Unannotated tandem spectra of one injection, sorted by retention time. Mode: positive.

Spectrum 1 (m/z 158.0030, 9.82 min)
55.9349 (9), 78.9973 (14), 97.0076 (34), 106.9919 (54), 115.9642 (9), 125.0025 (100), 128.9509 (11), 135.9457 (8), 146.9616 (11)

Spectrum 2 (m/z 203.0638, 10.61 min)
111.9684 (23), 129.9794 (16), 148.8761 (5), 153.0704 (5), 203.0639 (100)

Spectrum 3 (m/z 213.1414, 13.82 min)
129.0477 (28), 131.0270 (6), 145.0427 (39), 176.8087 (4), 179.0999 (7), 195.1304 (21), 197.1099 (11), 213.1419 (100)

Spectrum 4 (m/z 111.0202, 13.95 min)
69.0451 (6), 72.9375 (5), 77.9991 (8), 87.0041 (100), 88.0042 (17), 90.9476 (4), 96.0092 (5), 97.0095 (6)

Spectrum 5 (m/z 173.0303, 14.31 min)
90.9032 (13), 99.0031 (13), 122.0192 (62), 131.9297 (9), 131.9742 (6), 132.0038 (18), 132.9551 (4), 148.9771 (8), 149.9403 (35), 150.0141 (100), 150.9658 (9), 167.9507 (4)

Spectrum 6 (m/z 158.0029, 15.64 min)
55.9348 (19), 72.0698 (4), 78.9971 (8), 97.0076 (46), 106.9919 (47), 111.9685 (5), 115.9647 (6), 125.0025 (100), 128.9506 (17), 135.9449 (9), 146.9613 (15), 153.9567 (6)

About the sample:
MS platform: Q Exactive
This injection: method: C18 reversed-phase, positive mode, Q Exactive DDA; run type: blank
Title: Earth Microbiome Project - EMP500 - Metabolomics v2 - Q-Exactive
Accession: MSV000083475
